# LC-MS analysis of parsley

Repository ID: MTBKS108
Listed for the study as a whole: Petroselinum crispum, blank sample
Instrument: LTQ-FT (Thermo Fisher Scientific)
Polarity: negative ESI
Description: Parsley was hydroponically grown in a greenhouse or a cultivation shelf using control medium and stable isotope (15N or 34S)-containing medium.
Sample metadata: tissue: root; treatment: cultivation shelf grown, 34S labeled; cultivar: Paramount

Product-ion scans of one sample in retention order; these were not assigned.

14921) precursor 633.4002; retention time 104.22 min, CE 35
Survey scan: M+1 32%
180.1082, 54;
224.7943, 216;
409.7016, 45;
415.2153, 52;
440.3370, 45;
477.7960, 50;
479.6602, 51;
535.5623, 50;
548.3401, 48;
560.6331, 44;
575.5285, 50;
580.3318, 71;
590.4116, 86;
593.4516, 49;
597.4376, 82;
598.4142, 999;
615.5820, 107;
616.5171, 110

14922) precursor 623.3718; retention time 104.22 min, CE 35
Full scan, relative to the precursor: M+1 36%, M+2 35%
295.2028, 110;
335.7155, 115;
383.4703, 124;
392.3875, 243;
463.1971, 108;
493.1826, 206;
504.2749, 102;
507.5916, 202;
519.7134, 386;
525.6490, 127;
539.7795, 186;
560.7515, 253;
561.5746, 318;
563.0789, 174;
577.3281, 150;
579.0721, 599;
580.2184, 593;
586.7037, 582;
587.6031, 160;
604.5761, 163;
605.5970, 999;
607.3245, 866

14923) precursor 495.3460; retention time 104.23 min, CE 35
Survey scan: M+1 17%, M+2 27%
431.1122, 999;
451.5391, 49;
461.3920, 57;
477.4079, 407;
478.4721, 148

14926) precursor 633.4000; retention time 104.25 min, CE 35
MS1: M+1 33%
224.8488, 54;
226.0657, 92;
386.3623, 48;
546.3737, 55;
559.2057, 68;
561.1596, 52;
565.4547, 64;
576.3428, 46;
578.7575, 66;
589.6141, 73;
590.6054, 99;
591.3723, 57;
598.3647, 999;
615.2949, 113;
616.4889, 67

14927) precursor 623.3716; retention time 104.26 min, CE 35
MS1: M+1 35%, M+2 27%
369.4235, 288;
385.3812, 97;
424.5102, 101;
431.2520, 184;
445.7938, 181;
453.4589, 198;
494.5069, 129;
495.3337, 116;
503.2030, 292;
507.4980, 107;
515.8726, 152;
525.4973, 132;
543.8610, 153;
549.7800, 208;
550.6210, 102;
561.6741, 191;
562.5898, 107;
563.3723, 104;
564.1730, 138;
579.1704, 999;
604.6204, 223;
605.6588, 419

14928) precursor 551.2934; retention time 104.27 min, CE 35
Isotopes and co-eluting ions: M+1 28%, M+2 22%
259.0746, 94;
262.0945, 188;
289.9205, 141;
300.2288, 228;
333.3209, 240;
335.3434, 167;
345.1738, 123;
351.0482, 96;
361.3344, 675;
387.2881, 324;
428.2249, 153;
434.4587, 106;
467.3334, 371;
471.5280, 184;
485.5533, 109;
489.5230, 255;
497.5130, 100;
505.4303, 295;
506.3578, 279;
507.2416, 237;
515.4280, 999;
535.3146, 180

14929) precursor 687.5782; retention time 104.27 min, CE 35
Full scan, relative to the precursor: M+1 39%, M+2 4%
641.7323, 999

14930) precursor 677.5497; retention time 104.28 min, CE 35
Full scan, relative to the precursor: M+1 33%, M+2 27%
243.0890, 63;
382.2787, 78;
383.2723, 77;
449.1906, 93;
453.3182, 120;
515.2372, 85;
528.7305, 77;
547.3372, 108;
571.4650, 62;
577.1955, 61;
593.4370, 176;
609.4054, 80;
612.9697, 205;
615.7120, 433;
617.3136, 184;
620.7491, 137;
621.5900, 63;
631.2270, 214;
632.4689, 182;
633.7239, 391;
641.5799, 267;
659.5775, 999

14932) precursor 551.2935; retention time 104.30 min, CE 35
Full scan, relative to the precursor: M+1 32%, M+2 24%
262.0898, 145;
275.0839, 227;
276.0815, 210;
318.1744, 216;
329.7232, 165;
333.1862, 763;
343.1879, 133;
349.3373, 182;
361.3514, 783;
362.7031, 210;
363.4014, 223;
372.2942, 145;
387.3080, 168;
402.4940, 149;
467.3564, 319;
471.5086, 146;
489.6935, 183;
493.4783, 237;
497.5328, 172;
507.3055, 434;
515.4681, 999;
533.6122, 676

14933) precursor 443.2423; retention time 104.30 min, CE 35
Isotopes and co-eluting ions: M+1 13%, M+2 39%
185.0361, 94;
215.1299, 70;
259.0867, 136;
291.3419, 60;
293.1032, 72;
295.3191, 57;
348.3527, 162;
353.2296, 109;
359.2930, 114;
380.8289, 180;
385.3474, 87;
387.3657, 170;
389.3620, 139;
398.2393, 329;
399.3426, 999;
401.3051, 83;
407.4865, 463;
409.2270, 74;
413.3719, 149;
414.2485, 142;
424.3559, 221;
430.3841, 107

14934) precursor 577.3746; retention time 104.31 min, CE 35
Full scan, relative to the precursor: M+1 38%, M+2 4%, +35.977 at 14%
485.4552, 579;
503.4492, 999

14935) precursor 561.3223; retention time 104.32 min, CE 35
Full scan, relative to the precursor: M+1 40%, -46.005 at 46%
214.2468, 44;
351.1484, 69;
355.3375, 182;
376.1736, 184;
391.3298, 45;
405.4341, 72;
431.4989, 142;
432.6648, 43;
436.4185, 45;
477.3683, 58;
486.4403, 69;
487.8499, 48;
493.3267, 999;
496.3707, 51;
501.6024, 232;
506.3326, 138;
517.4623, 53;
521.5452, 146;
525.4656, 188;
542.4788, 141;
543.3705, 597;
546.2523, 176

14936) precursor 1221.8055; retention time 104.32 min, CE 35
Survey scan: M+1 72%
562.7341, 483;
1045.2125, 775;
1077.2585, 215;
1112.9645, 333;
1152.8904, 230;
1163.9524, 497;
1174.0872, 999;
1177.7565, 380;
1179.7870, 939;
1188.1748, 792

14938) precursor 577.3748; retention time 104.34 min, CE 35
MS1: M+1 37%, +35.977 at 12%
417.5023, 127;
485.4384, 543;
503.4614, 999

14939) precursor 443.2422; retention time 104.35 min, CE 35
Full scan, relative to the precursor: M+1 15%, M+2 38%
191.1682, 77;
291.0179, 82;
315.2728, 89;
323.9717, 84;
327.6544, 93;
329.2759, 53;
330.3417, 101;
347.3573, 95;
353.2291, 226;
384.9614, 66;
387.4233, 290;
396.6610, 86;
397.3173, 119;
398.4825, 256;
399.4919, 674;
400.4729, 59;
407.4255, 999;
415.4059, 157;
424.1258, 110;
425.4774, 510;
437.2487, 58;
438.3810, 58

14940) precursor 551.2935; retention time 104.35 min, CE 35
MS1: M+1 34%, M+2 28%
248.2456, 116;
253.1727, 100;
305.3130, 122;
323.1887, 349;
331.0610, 126;
333.3956, 302;
345.3106, 114;
355.4325, 193;
361.3368, 630;
363.3852, 250;
426.1567, 138;
467.3840, 232;
473.7611, 102;
487.3802, 258;
489.5063, 260;
503.7692, 144;
506.4958, 226;
507.3585, 631;
515.4493, 999;
523.0132, 131;
533.4886, 654;
535.7079, 121

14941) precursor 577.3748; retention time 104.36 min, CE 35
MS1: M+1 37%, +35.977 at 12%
417.4458, 104;
418.4921, 79;
485.4391, 511;
486.5270, 363;
503.4819, 999;
504.4607, 654

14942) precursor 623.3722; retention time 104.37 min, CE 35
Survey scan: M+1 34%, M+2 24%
295.2560, 236;
324.9111, 174;
357.4415, 245;
371.1715, 928;
454.0768, 267;
469.9480, 173;
495.2416, 134;
526.4291, 142;
528.5640, 311;
535.5858, 144;
547.3227, 144;
550.7410, 302;
553.5810, 240;
558.3989, 189;
568.2634, 406;
583.3668, 169;
584.6259, 286;
589.5749, 231;
605.4600, 289;
606.1855, 629;
606.8148, 417;
609.6043, 999

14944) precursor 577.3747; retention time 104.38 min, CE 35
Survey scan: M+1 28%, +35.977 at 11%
485.4189, 544;
503.4570, 999

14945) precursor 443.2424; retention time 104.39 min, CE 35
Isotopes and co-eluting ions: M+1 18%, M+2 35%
175.9369, 136;
177.0217, 109;
187.0861, 138;
250.2082, 109;
260.9540, 125;
286.0315, 146;
315.3723, 152;
335.3580, 105;
339.3429, 151;
349.3837, 107;
353.3773, 205;
359.0384, 114;
370.8808, 319;
387.3385, 332;
389.2071, 234;
398.3076, 671;
399.4107, 999;
407.2720, 595;
412.6714, 158;
425.4909, 193;
426.6836, 161;
437.3009, 146

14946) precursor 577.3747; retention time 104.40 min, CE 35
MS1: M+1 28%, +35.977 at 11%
417.4546, 137;
485.4550, 554;
486.5250, 288;
503.4626, 999;
504.4380, 472

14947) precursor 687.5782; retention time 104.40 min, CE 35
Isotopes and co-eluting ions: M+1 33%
641.7297, 999;
643.3604, 43;
669.8061, 59

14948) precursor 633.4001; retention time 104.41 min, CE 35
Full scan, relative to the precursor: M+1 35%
525.3376, 60;
551.2000, 49;
563.4321, 51;
577.5785, 999;
591.6947, 57;
597.4874, 235;
599.0128, 163;
599.6419, 200;
605.3909, 42;
617.6548, 129

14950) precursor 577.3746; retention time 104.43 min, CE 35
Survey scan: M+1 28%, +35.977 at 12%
417.4247, 117;
418.4813, 59;
485.4587, 518;
486.4933, 280;
503.4093, 999;
504.4528, 463

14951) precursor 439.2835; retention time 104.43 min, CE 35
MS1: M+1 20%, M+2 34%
193.0319, 56;
237.1752, 40;
271.1602, 63;
281.0396, 44;
295.9039, 47;
334.8376, 44;
337.4176, 258;
340.2706, 117;
349.3141, 170;
354.2894, 130;
357.2764, 111;
359.2994, 40;
365.4437, 95;
367.1132, 316;
384.9706, 68;
393.3010, 826;
396.8142, 68;
407.2509, 41;
409.8219, 222;
421.4558, 999;
423.2458, 137

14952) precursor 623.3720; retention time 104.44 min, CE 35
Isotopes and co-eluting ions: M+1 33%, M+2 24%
328.0547, 92;
330.0706, 97;
371.2913, 999;
371.9810, 88;
386.9756, 143;
411.1654, 71;
417.2522, 99;
452.8326, 70;
511.3339, 105;
527.4313, 90;
562.7526, 162;
566.0116, 60;
577.3490, 63;
578.5137, 155;
579.6423, 105;
581.2908, 85;
588.5840, 63;
589.4185, 64;
605.2664, 385;
606.0965, 309;
609.4819, 260;
610.0934, 59

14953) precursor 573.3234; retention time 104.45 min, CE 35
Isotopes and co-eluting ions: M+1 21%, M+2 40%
519.4713, 999

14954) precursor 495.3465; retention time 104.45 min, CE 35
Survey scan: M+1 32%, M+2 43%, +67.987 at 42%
307.2914, 45;
409.4298, 75;
431.0176, 999;
451.4560, 162;
476.4937, 76;
477.4168, 320;
478.3762, 209;
479.4935, 63;
480.3423, 44

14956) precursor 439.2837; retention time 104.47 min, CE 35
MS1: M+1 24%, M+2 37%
183.0046, 134;
242.9571, 301;
245.1828, 89;
273.1129, 79;
317.2358, 56;
341.2946, 122;
351.1829, 62;
362.3636, 108;
367.3017, 100;
381.8456, 336;
385.4030, 104;
393.4636, 789;
394.9574, 343;
395.7605, 90;
399.1106, 136;
403.2400, 231;
407.3458, 95;
411.3812, 211;
420.4607, 353;
421.4372, 999;
423.5055, 246;
424.2323, 111

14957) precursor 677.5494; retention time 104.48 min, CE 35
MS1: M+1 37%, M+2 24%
272.0849, 137;
309.2351, 323;
385.2920, 240;
453.4330, 313;
470.4813, 168;
496.4453, 123;
505.4597, 109;
515.3250, 179;
566.2168, 171;
567.6359, 128;
592.9825, 264;
593.6727, 165;
601.4040, 233;
605.3212, 394;
609.3615, 176;
612.9778, 432;
615.3641, 267;
631.4309, 216;
633.5978, 999;
639.7004, 247;
659.7270, 976;
662.1239, 407

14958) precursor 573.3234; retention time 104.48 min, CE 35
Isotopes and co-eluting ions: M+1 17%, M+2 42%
519.4095, 999

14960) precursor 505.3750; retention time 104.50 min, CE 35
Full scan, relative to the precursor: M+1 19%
459.5097, 999;
460.7658, 55;
461.4509, 83

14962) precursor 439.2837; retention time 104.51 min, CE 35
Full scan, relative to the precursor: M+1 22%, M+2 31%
159.0479, 59;
257.0085, 69;
277.3363, 52;
287.3208, 150;
331.3167, 71;
332.0132, 54;
337.6514, 57;
341.2964, 75;
354.7816, 88;
357.6880, 68;
369.4305, 74;
379.3319, 64;
382.7065, 148;
383.3806, 57;
385.3915, 121;
387.0625, 84;
395.2018, 999;
395.8091, 162;
409.3252, 143;
411.3865, 61;
419.8664, 62;
420.7059, 301

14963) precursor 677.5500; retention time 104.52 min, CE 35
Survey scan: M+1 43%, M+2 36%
341.1957, 152;
375.6649, 160;
394.3743, 389;
453.4977, 636;
473.2747, 163;
485.2554, 577;
529.8386, 173;
549.9002, 475;
593.1268, 556;
597.4717, 165;
605.0209, 240;
613.0853, 417;
615.6390, 620;
619.9237, 389;
621.5432, 189;
623.5178, 169;
625.0941, 166;
633.5697, 476;
639.1395, 181;
641.5995, 456;
659.5931, 999;
660.4267, 240

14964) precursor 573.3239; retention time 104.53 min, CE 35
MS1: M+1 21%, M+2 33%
519.4850, 999

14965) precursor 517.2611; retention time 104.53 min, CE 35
463.4652, 999;
473.5402, 63;
475.2339, 107;
481.1762, 96;
499.5392, 93;
501.4443, 60

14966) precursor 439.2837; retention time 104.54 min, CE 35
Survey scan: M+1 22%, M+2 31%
160.1061, 109;
161.2005, 87;
182.9312, 108;
185.0834, 118;
243.8237, 100;
269.2185, 100;
279.3090, 145;
316.1591, 205;
339.2785, 122;
352.3666, 202;
354.8150, 164;
362.0384, 255;
366.2466, 266;
387.1463, 153;
388.8478, 149;
393.3434, 97;
394.4671, 262;
396.7275, 999;
403.2923, 243;
405.3280, 261;
413.4812, 373;
433.3689, 91

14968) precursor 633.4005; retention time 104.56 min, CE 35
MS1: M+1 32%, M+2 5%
469.3503, 49;
579.4194, 64;
589.5728, 80;
596.6176, 118;
597.3688, 999;
615.3970, 63

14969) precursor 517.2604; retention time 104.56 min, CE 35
463.4352, 999;
473.5228, 103;
474.3504, 54;
475.5215, 81;
480.7419, 82;
481.3484, 185;
499.3670, 102

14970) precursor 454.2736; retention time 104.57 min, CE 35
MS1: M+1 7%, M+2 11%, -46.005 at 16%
301.2280, 75;
408.3606, 999;
436.1198, 41

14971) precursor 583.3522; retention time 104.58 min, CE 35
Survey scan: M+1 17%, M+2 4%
241.2271, 107;
244.9090, 106;
325.2379, 257;
357.0812, 137;
387.4194, 167;
416.8820, 100;
435.6848, 151;
437.3690, 273;
469.4069, 98;
480.3457, 145;
481.9990, 111;
505.8145, 218;
506.7378, 162;
509.5345, 160;
511.5449, 121;
539.5054, 349;
551.4929, 133;
553.5620, 467;
564.4918, 97;
565.5920, 999;
568.5802, 138;
581.2886, 157

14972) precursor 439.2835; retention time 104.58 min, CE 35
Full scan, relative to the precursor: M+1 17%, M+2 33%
206.1905, 123;
209.1856, 90;
229.2047, 118;
251.2551, 235;
272.2791, 113;
327.3723, 95;
343.2988, 141;
347.1688, 319;
369.4104, 539;
377.1539, 252;
379.3611, 357;
381.2636, 200;
394.4144, 206;
395.8084, 260;
397.1773, 418;
403.3240, 98;
405.0857, 214;
411.6507, 148;
413.3502, 138;
422.7026, 679;
423.4034, 999;
425.4438, 264

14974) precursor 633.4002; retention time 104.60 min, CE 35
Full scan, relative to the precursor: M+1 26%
224.9492, 58;
549.3806, 113;
561.6498, 46;
573.5937, 44;
595.4485, 41;
597.4222, 999;
615.4962, 160

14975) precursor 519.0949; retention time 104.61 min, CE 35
265.0627, 154;
463.4529, 55;
464.4747, 64;
475.4449, 391;
483.2655, 870;
501.3854, 999;
502.4457, 104;
503.4432, 467

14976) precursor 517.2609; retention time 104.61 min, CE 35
463.4854, 999;
473.7122, 55;
474.7045, 64;
475.4813, 100;
481.2833, 139;
499.4841, 118;
501.4854, 95

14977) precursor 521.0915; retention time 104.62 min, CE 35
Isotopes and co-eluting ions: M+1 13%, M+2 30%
265.1030, 41;
267.1409, 41;
458.7184, 54;
467.5267, 57;
476.3237, 158;
477.4246, 103;
483.2772, 544;
485.2523, 999;
502.4710, 491;
503.4625, 246;
504.4761, 184;
505.5655, 117

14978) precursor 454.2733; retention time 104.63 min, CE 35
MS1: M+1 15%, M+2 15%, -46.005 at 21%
408.2871, 999

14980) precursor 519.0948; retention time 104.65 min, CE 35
265.0882, 93;
457.4050, 42;
463.4757, 51;
464.5052, 64;
465.3347, 44;
475.4001, 366;
483.1856, 999;
501.4202, 809;
502.3828, 52;
503.4246, 325

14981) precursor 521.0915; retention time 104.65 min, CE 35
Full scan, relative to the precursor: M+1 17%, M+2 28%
464.4070, 65;
467.4427, 44;
474.2883, 41;
476.4847, 149;
477.4760, 140;
483.2013, 567;
485.2306, 999;
502.4729, 468;
503.4589, 280;
504.4711, 173;
505.5054, 156

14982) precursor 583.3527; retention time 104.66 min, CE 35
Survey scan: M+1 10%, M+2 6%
214.8906, 557;
253.2004, 319;
286.3149, 435;
309.3521, 205;
331.2838, 329;
359.2711, 359;
385.2761, 312;
403.4509, 205;
409.2943, 217;
469.4959, 269;
484.3979, 287;
497.3505, 290;
499.2767, 385;
511.2946, 232;
516.0098, 362;
521.2918, 290;
527.0585, 222;
536.6187, 235;
537.5058, 433;
538.8878, 999;
564.9588, 460;
565.6625, 564

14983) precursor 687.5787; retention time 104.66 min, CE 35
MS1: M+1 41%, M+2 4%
581.1736, 49;
642.0469, 190;
642.8012, 999

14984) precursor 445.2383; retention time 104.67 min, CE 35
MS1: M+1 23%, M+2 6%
127.0249, 59;
381.0547, 999;
398.9226, 155;
407.3035, 50;
409.3600, 54;
413.2376, 42

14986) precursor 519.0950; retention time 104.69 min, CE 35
265.1682, 155;
463.4791, 54;
464.5245, 40;
465.5062, 42;
475.3707, 432;
483.2175, 929;
501.4233, 999;
502.4194, 56;
503.5016, 419

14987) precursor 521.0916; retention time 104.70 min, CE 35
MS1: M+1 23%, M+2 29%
467.5342, 95;
476.4087, 167;
477.4266, 114;
483.2780, 424;
485.2597, 999;
502.4214, 371;
503.5280, 260;
504.4940, 147;
505.5479, 134

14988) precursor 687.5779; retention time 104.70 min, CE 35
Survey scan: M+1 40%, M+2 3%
346.1502, 50;
581.1935, 56;
641.5063, 88;
642.7329, 999

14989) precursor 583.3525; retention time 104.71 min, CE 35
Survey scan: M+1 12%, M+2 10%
285.3082, 653;
298.3206, 499;
314.0083, 273;
327.1118, 573;
339.3860, 377;
392.3298, 420;
444.5085, 365;
455.2200, 924;
470.4291, 320;
499.7529, 234;
507.8524, 265;
511.5906, 564;
519.8379, 474;
538.3757, 348;
539.4365, 666;
547.5291, 290;
549.6368, 254;
553.7490, 624;
563.7928, 524;
565.2021, 999;
565.9316, 775;
566.8348, 605

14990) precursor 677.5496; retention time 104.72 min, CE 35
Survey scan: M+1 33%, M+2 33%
331.1484, 177;
345.8198, 114;
355.2924, 269;
458.7710, 257;
492.2065, 130;
505.6129, 130;
527.1800, 207;
596.5149, 112;
597.3909, 750;
606.2401, 257;
610.4363, 120;
614.4086, 761;
615.7280, 290;
616.5788, 260;
617.9811, 402;
619.5566, 246;
621.5238, 107;
632.2787, 990;
634.2308, 415;
642.6318, 459;
659.7507, 999;
660.5327, 381

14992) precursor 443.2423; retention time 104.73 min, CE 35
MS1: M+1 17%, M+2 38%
231.1841, 93;
239.1886, 166;
243.2494, 107;
285.2173, 85;
327.3688, 92;
343.3237, 145;
345.1639, 111;
346.1139, 91;
353.4134, 224;
355.1633, 126;
371.2184, 120;
381.1421, 102;
383.3331, 143;
385.2030, 160;
387.4217, 154;
389.3485, 150;
397.0356, 96;
399.0204, 979;
407.2738, 999;
415.2796, 124;
425.3969, 354;
439.7670, 124

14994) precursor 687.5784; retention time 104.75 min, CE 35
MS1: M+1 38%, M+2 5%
642.1370, 282;
642.8489, 999

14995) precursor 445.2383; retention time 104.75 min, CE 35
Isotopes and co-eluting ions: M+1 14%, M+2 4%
237.1992, 75;
381.0770, 999;
399.2044, 74;
401.2711, 161;
417.2765, 42;
427.3588, 45;
430.3943, 70
